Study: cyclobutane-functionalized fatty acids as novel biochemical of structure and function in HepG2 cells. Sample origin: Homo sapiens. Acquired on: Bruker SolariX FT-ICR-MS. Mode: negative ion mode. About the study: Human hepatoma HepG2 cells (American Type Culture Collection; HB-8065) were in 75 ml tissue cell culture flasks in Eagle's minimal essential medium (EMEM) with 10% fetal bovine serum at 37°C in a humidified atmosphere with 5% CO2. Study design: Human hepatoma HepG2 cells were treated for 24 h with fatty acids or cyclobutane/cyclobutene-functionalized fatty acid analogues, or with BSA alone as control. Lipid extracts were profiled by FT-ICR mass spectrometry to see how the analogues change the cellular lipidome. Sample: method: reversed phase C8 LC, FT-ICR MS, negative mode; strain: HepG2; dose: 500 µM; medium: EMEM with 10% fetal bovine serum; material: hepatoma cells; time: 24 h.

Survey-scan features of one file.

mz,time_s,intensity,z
719.497,1671,1.6e5,-
963.757,1672,1.1e6,1
1403.933,1672,1.6e5,-
1629.191,1672,1.5e5,-
1007.735,1673,1.0e6,1
937.743,1673,5.8e5,1
997.775,1673,2.6e5,1
981.722,1674,2.5e6,1
327.266,1674,1.5e5,3
955.708,1675,1.1e6,1
746.543,1675,5.5e5,-
721.532,1675,2.9e5,-
1010.736,1675,2.7e5,-
248.194,1675,2.4e5,-
719.551,1675,2.1e5,-
1655.210,1675,2.0e5,-
770.551,1676,9.8e5,1
1657.217,1676,2.0e5,-
827.082,1676,1.5e5,-
239.521,1677,9.4e5,-
786.507,1677,2.4e5,1
745.522,1677,1.9e5,-
745.558,1677,1.7e5,-
1451.025,1677,1.5e5,-
1464.032,1677,3.6e5,1
718.547,1678,4.9e5,-
718.565,1678,1.8e5,-
1033.750,1678,1.6e5,-
1490.046,1678,1.6e5,-
744.537,1679,4.9e6,1
1438.015,1679,4.7e5,1
1656.216,1679,2.5e5,-
359.277,1679,2.2e5,2
718.523,1680,1.5e7,1
239.521,1680,9.6e5,3
778.530,1680,2.0e5,-
1681.223,1680,1.5e5,-
781.515,1681,1.8e5,-
856.583,1681,1.5e5,-
315.945,1682,2.0e5,3
1466.038,1682,1.8e5,-
828.555,1682,1.7e5,-
1649.274,1682,1.6e5,-
947.763,1683,3.3e6,1
1622.253,1683,3.2e5,1
1595.223,1683,2.1e5,1
973.777,1685,1.6e6,1
921.749,1685,1.6e6,1
1621.248,1685,3.9e5,-
1647.267,1685,2.5e5,1
1450.017,1685,1.5e5,-
999.790,1686,2.2e5,-
718.567,1687,1.5e5,-
864.462,1689,5.3e5,1
995.737,1690,1.8e5,-
796.566,1692,1.7e5,-
991.787,1693,2.3e5,1
1035.764,1693,2.0e5,-
961.777,1694,1.7e5,1
983.738,1695,4.3e5,1
1009.752,1696,5.8e5,1
950.775,1696,2.3e5,-
965.775,1696,1.6e5,1
1000.794,1698,1.5e5,-
888.750,1707,1.6e5,-
887.709,1711,7.0e6,1
295.924,1711,4.1e5,3
887.746,1712,2.2e5,-
975.792,1718,4.3e5,1
949.778,1718,3.1e5,1
993.720,1718,1.6e5,-
1001.805,1718,1.6e5,1
876.713,1720,1.8e5,-
901.723,1720,2.0e5,1
904.699,1720,1.6e5,-
875.710,1723,3.0e5,-
849.695,1723,1.8e5,1
1003.821,1727,1.9e5,-
915.738,1729,1.6e5,-
1004.824,1732,1.7e5,-
920.522,1735,2.1e5,1
977.805,1735,1.7e5,-
671.067,1736,1.5e5,-
929.752,1738,4.5e5,1
903.739,1739,6.0e5,1
877.725,1741,4.3e5,1
948.549,1754,1.5e5,-
827.083,1754,1.5e5,-
931.768,1756,2.3e5,1
905.755,1757,1.6e5,-
906.758,1759,1.7e5,-
1290.972,1763,1.5e5,-
1227.982,1763,2.1e5,-
1201.967,1764,2.0e5,-
1289.967,1766,1.7e5,-
1228.986,1769,2.1e5,-
1256.010,1774,2.4e5,-
852.551,1774,1.5e5,-
1257.013,1777,2.7e5,1
830.570,1777,1.5e5,-
